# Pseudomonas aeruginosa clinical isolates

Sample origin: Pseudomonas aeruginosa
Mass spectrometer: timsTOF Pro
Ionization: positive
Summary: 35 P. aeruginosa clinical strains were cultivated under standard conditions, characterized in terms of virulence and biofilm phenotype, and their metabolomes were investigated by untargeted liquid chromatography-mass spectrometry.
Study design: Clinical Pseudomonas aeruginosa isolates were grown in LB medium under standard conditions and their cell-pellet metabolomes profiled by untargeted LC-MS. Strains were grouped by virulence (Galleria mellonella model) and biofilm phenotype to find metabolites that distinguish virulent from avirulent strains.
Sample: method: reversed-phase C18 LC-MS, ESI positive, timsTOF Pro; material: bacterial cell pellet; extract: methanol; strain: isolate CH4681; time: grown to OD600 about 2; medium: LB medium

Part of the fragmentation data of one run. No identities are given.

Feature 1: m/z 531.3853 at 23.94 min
strong (> 25 %): 531.3863
medium (5–25 %): 90.9767, 339.2132, 212.1411, 174.1285, 250.1589, 72.0892, 529.3846, 460.3821, 260.1284, 171.1027, 348.2665, 488.3864, 95.0846, 195.1039, 224.9404, 177.0698, 335.2542, 139.0347, 249.1174, 101.0699, 529.4550
weak (≤ 5 %): 226.9513, 469.2410, 529.4092, 336.2666, 465.4307, 486.4066, 194.0738, 404.3244, 222.1302, 202.1223, 266.0999, 278.2141, 395.7382, 503.4525

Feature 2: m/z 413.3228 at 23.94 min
strong (> 25 %): 413.3223
medium (5–25 %): 105.0709, 387.1855, 210.0126, 90.9762, 189.0160, 241.2046, 133.0849, 95.0844, 129.0692, 97.1017, 226.9541
weak (≤ 5 %): 245.1198, 146.0940, 301.1436, 339.1820, 345.2352, 375.3109

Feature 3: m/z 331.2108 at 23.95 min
strong (> 25 %): 331.2088
medium (5–25 %): 299.1545, 157.0883, 171.1048, 155.0719, 289.0668, 120.9640, 210.1304, 158.0978, 199.1283, 218.0966, 285.1412, 194.1138, 259.1329, 287.1652, 258.1127, 286.1494, 195.1165, 177.0883, 146.0669, 98.9860, 144.0801, 207.1352, 288.1663

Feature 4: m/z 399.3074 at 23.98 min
strong (> 25 %): 399.3070
medium (5–25 %): 165.1127, 94.0261, 81.0196, 194.1168, 371.8044, 150.0873, 223.1411, 216.0858, 303.2169, 212.1479, 70.0653, 158.9639, 211.0827, 143.0804, 172.1103, 209.1358
weak (≤ 5 %): 257.1490, 300.2678, 339.1745, 368.1861, 192.0980

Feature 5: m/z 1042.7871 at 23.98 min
strong (> 25 %): 90.9767, 430.9141, 158.9640, 498.9018, 226.9527, 362.9276, 566.8883
medium (5–25 %): 156.9546, 568.8887, 267.1127, 129.9879, 499.9041, 426.1587, 430.9372, 106.9495, 119.0083, 294.9414, 128.9530, 192.9164, 218.9140, 544.3439, 500.8998
weak (≤ 5 %): 92.9811, 564.8032, 634.8680, 194.1159, 449.1732, 770.4951, 101.0702, 210.0481, 298.0239, 702.8624, 923.4896, 164.9211, 184.9873, 565.1048

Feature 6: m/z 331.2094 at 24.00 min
strong (> 25 %): 331.2092
medium (5–25 %): 171.1037, 158.0970, 194.1133, 73.0260, 301.1699, 102.1293, 116.1162, 210.1237, 246.1291, 273.1784, 144.0818, 315.1835, 72.0450
weak (≤ 5 %): 196.0925, 258.1270, 261.1348, 299.1614, 302.1735

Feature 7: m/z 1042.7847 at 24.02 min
strong (> 25 %): 226.9516, 158.9632
medium (5–25 %): 770.8457, 498.8999, 906.8118, 838.8270, 430.9107, 702.8605, 362.9230, 566.8866, 634.8627, 294.9396, 227.9553, 106.9477, 123.0410, 906.8414, 714.6677
weak (≤ 5 %): 363.9377, 90.9761, 361.2072, 849.6107, 496.8726, 109.0736, 295.0925, 915.0021, 251.1649, 355.9518, 703.4538, 771.8519, 907.8359, 260.0975, 432.9181, 772.3976, 161.0181, 874.8057, 936.8477

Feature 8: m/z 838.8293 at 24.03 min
strong (> 25 %): 90.9772, 226.9512, 362.9250, 158.9651
medium (5–25 %): 430.9137, 498.9000, 294.9392, 227.9563, 158.0213, 292.9319, 156.9537, 836.7781
weak (≤ 5 %): 566.8893, 126.0914, 175.0813, 267.1924, 124.1212, 363.9353, 120.9879, 108.9865, 144.0796, 364.9335, 135.0023, 80.9496, 589.3364, 156.0419, 287.1591, 134.0966, 387.1857, 214.1721, 365.0215, 411.1660, 125.0571, 355.2133, 501.0709, 172.1003

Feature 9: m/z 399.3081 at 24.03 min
strong (> 25 %): 399.3069
medium (5–25 %): 81.0185, 94.0260, 101.0700, 144.0813, 142.0590
weak (≤ 5 %): 159.9700, 134.0932, 158.0945, 217.1021, 359.2475, 265.1420, 180.1002, 108.0412, 301.1729, 182.0804, 348.7095, 384.1859, 136.0715, 137.1355, 194.1154, 288.1238, 265.0987, 264.1959, 194.0202

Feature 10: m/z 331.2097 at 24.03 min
strong (> 25 %): 331.2097
medium (5–25 %): 174.1294, 193.1563, 241.1074, 158.0964, 231.1072, 171.1108, 177.0865, 205.0473, 299.1561, 183.0651, 194.1133, 285.1358, 269.1219
weak (≤ 5 %): 222.1264, 98.9851, 130.0286, 137.1002, 172.1245, 97.0063, 259.0909, 184.1119, 258.1319, 315.1893

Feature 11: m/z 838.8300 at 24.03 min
strong (> 25 %): 90.9767, 226.9512, 362.9276
medium (5–25 %): 430.9134, 158.9635, 294.9417, 498.8979, 566.8879, 431.9210, 363.9291
weak (≤ 5 %): 264.9839, 390.2518, 101.0717, 292.9183, 128.9532, 131.0706, 837.2416, 156.9574, 836.7989, 162.0500, 332.2185, 334.9303, 360.9153, 224.9404, 276.1373, 837.0504, 237.0103, 410.7554, 446.9803, 758.5232, 836.8727, 159.1143, 177.1115, 174.1267, 364.0005, 531.3864

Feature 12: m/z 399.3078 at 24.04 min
strong (> 25 %): 399.3079, 81.0179
medium (5–25 %): 90.9759, 101.0731, 194.1158, 164.1055, 226.9543, 353.0570, 165.1128, 192.1010, 273.1399, 95.0855, 158.0942, 234.1261, 355.2040
weak (≤ 5 %): 108.0430, 150.0879, 378.1925, 213.1512, 136.0746

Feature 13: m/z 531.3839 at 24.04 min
strong (> 25 %): 531.3839
medium (5–25 %): 90.9765, 158.9669, 154.0607, 327.0828, 268.2050, 185.1146, 134.0552, 308.2176, 238.1518, 186.1337, 219.1945, 151.0950, 196.1098, 226.9508, 177.0137, 198.9954
weak (≤ 5 %): 83.0599, 91.0525, 147.1172, 146.9229, 488.3063, 500.4271, 279.1894, 390.3052, 192.9532, 198.1293, 290.1914, 151.0738, 395.2184, 312.2639, 323.2507, 296.2409, 438.3228, 491.4345, 327.1768

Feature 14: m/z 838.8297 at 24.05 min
strong (> 25 %): 90.9764, 226.9512, 362.9269
medium (5–25 %): 430.9124, 158.9638
weak (≤ 5 %): 360.9157, 156.9542, 431.9179, 117.0929, 260.1287, 647.6302, 57.0707, 115.0755, 368.8791, 797.6707, 227.9607, 292.9267, 158.9501, 408.2054, 259.1257, 59.0600, 80.9495, 335.2592, 293.9926, 362.9530, 498.8978, 349.1594, 496.8937, 160.1143, 213.0087, 337.1705, 91.9880, 188.1100, 550.9863, 758.9631, 194.1154

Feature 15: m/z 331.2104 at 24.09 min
strong (> 25 %): 331.2112
medium (5–25 %): 174.1308, 299.1543, 184.1096, 301.1399, 134.0954, 172.1000, 219.0946, 285.1388, 257.1466, 302.1725, 91.0536, 168.0815, 272.1441, 222.1276, 158.1081, 171.1066, 259.1209, 315.1788, 186.8874
weak (≤ 5 %): 306.8356, 147.0822, 159.1003, 125.8489

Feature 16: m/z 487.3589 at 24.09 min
strong (> 25 %): 487.3600
medium (5–25 %): 216.9238, 226.9533, 194.1162, 81.0195, 90.9764, 80.9486, 158.9637, 165.1145, 195.1190, 259.1513, 308.2339, 95.0326, 150.0902, 236.1395, 55.0551
weak (≤ 5 %): 148.9851, 262.1569, 306.2364, 459.2903, 81.0672, 325.1588, 430.3234, 166.1148, 193.1080, 446.3552, 191.0821, 211.1129, 304.2072, 122.9644, 222.1309, 224.1438, 352.2507, 418.2637, 398.2740, 359.3478

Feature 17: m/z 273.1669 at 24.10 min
strong (> 25 %): 273.1681
medium (5–25 %): 172.0747, 177.0527, 111.0806, 186.0926, 160.0747
weak (≤ 5 %): 158.0583, 159.0669

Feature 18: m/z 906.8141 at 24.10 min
strong (> 25 %): 226.9501, 90.9771, 158.9634, 362.9268, 430.9155
medium (5–25 %): 294.9380, 498.9073, 162.0504, 156.9581, 129.0685, 229.1973, 431.9131, 496.8901, 159.9657, 418.9179, 189.1134, 566.8835, 227.9537, 721.4742, 362.1641, 312.2638
weak (≤ 5 %): 605.3842, 139.0736, 832.5372, 336.1719, 272.1313, 480.2299, 501.9761, 161.0158, 870.1300, 880.5291, 891.7726, 92.9824, 322.1469, 267.0646, 305.2086

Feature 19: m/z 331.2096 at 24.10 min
strong (> 25 %): 331.2137
medium (5–25 %): 158.0937, 182.0954, 259.1508, 258.1254, 74.0966, 117.0562, 157.0893, 258.0601, 84.0628, 134.0986, 171.1050, 194.1155, 265.1031, 185.1193, 97.1031, 274.1383, 315.1844, 101.0760, 274.1559, 172.0936, 196.1146, 289.1527, 159.1009, 289.0986, 301.1705, 316.2038

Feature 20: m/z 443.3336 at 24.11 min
strong (> 25 %): 443.3348
medium (5–25 %): 159.0985, 197.1189, 397.2271, 209.1005, 250.1871, 316.2032, 315.1557, 109.1006, 172.9731, 204.1755, 251.1250, 241.0438, 99.1135, 400.3039
weak (≤ 5 %): 153.0931, 204.0841, 101.0710, 202.1559, 403.3002

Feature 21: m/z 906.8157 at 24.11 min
strong (> 25 %): 90.9766, 226.9531, 362.9240, 430.9128, 158.9636
medium (5–25 %): 294.9370, 363.9327, 162.0501
weak (≤ 5 %): 298.0239, 566.8817, 91.9776, 190.0629, 431.9154, 205.1054, 236.2003, 870.1300, 57.0686, 363.1872, 498.9061, 904.8367, 279.1266, 242.9259, 395.2500, 432.9192, 439.7674, 500.9030, 624.5162, 677.7839, 838.8342, 904.1320, 904.6277, 195.1151, 228.9532, 357.2276, 442.9902, 776.7672

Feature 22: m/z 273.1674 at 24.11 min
strong (> 25 %): 273.1682
medium (5–25 %): 172.0755, 159.0674, 256.1122, 225.1449, 107.0467, 147.0043, 148.9737, 120.0447, 205.0470, 157.0514, 167.0841, 181.0034
weak (≤ 5 %): 121.0657, 160.0724

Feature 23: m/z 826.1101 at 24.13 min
strong (> 25 %): 826.1097, 90.9763
medium (5–25 %): 158.9642, 430.9121, 226.9548, 498.8966, 57.0709, 552.9298, 296.2657, 216.9261, 394.1534
weak (≤ 5 %): 190.1082, 190.1209, 488.8508, 146.1030, 420.3307, 432.2310, 227.9534, 589.3405, 267.1147, 770.8503, 80.9469, 203.0668, 824.5424, 670.5293, 556.8638, 362.9254, 605.4072, 286.0716, 566.9014, 750.0126, 352.9943, 206.1380, 317.1656, 387.4554, 447.3423

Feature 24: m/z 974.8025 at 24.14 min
strong (> 25 %): 90.9765, 362.9261, 226.9517, 498.8980, 430.9138
medium (5–25 %): 294.9398, 158.9643, 566.8831, 634.8699, 224.9395, 156.9535, 569.9590, 423.0075, 174.1232, 417.2004, 227.9536, 230.9284, 101.0700, 267.9836, 648.9379, 404.0780, 140.0668
weak (≤ 5 %): 87.0619, 428.9040, 943.6874, 523.3405, 640.4154, 702.8630, 973.1981, 261.0089, 295.9472, 419.2378, 85.0021, 166.0987, 447.3755, 972.2211

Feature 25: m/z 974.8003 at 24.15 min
strong (> 25 %): 90.9771, 158.9647, 226.9515, 430.9127, 362.9265, 566.8851, 498.8997
medium (5–25 %): 294.9366, 972.2101, 431.9155, 363.9301, 156.9527, 174.1311, 500.9011, 972.7207, 367.2164, 941.6898, 227.9555, 162.9412, 211.0826, 634.8711, 101.0666, 378.0190, 770.8348, 960.9749, 363.9948, 634.4446, 764.6901, 132.9889, 312.0361, 91.9806, 298.0190, 385.1880, 702.8428, 679.4670, 159.1227

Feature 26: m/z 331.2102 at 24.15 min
strong (> 25 %): 331.2100
medium (5–25 %): 125.0953, 158.0955, 260.1277, 88.0743, 110.0414, 272.1278, 171.1104
weak (≤ 5 %): 134.0970, 258.1320, 300.1617, 105.0707

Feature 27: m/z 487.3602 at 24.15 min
strong (> 25 %): 487.3604
medium (5–25 %): 194.1160, 81.0173, 90.9765, 226.9516, 158.9639, 164.1055, 165.1151, 94.0250, 216.9232, 209.1045, 101.0726, 80.9470, 221.1207, 150.0894, 218.0966
weak (≤ 5 %): 107.0466, 174.1290, 156.9530, 344.2371, 187.0883, 260.2369, 257.1335, 275.1529, 352.2446, 447.3692, 232.2047, 350.9814, 93.0698, 418.3442, 226.1584, 457.3615, 479.8476, 311.0692, 418.3173, 81.0682

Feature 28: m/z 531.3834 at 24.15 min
strong (> 25 %): 531.3846
medium (5–25 %): 90.9769, 101.0702, 529.4655, 158.0962, 154.9920, 160.1107, 109.0990, 306.0915, 226.9499, 236.1423, 251.0912, 173.1194, 364.2983, 192.0363, 319.2366, 230.1982, 259.1282, 288.1766, 327.1119, 158.9660, 203.0800, 275.1515, 415.3142, 438.3376, 199.1261, 207.0115
weak (≤ 5 %): 211.1372, 224.1456, 377.2118, 488.4202, 118.0682, 176.0638, 348.2647, 368.3222, 327.0429

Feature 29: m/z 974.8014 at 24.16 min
strong (> 25 %): 90.9771, 226.9520, 430.9128, 158.9654, 362.9240, 431.9179
medium (5–25 %): 294.9406, 498.9044, 566.8864, 368.2189, 129.9907, 190.1206, 162.0536, 972.2216, 137.1321, 488.3001, 501.9923, 631.1328, 710.1329, 971.8876, 333.0673, 384.1620, 154.9684, 224.9428, 568.0560, 531.1371, 496.9045, 231.0233, 830.4537, 835.5652, 91.9805, 570.9609, 702.8687, 703.8569, 147.0043, 227.9558

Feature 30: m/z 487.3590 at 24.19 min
strong (> 25 %): 487.3595, 226.9525
medium (5–25 %): 216.9254, 81.0176, 80.9475, 90.9770, 208.1133, 194.1147, 150.0857, 193.1055, 399.3786, 332.1986, 102.1295, 477.9852, 85.9967, 320.2463, 470.3726, 333.2473, 158.9642, 246.1288
weak (≤ 5 %): 122.9616, 362.2857, 94.0278, 203.0795, 318.2108, 405.2801, 148.9818, 226.1608, 242.9207, 218.1038, 156.0043, 353.2673, 180.0937, 210.1124, 283.0360, 169.1199
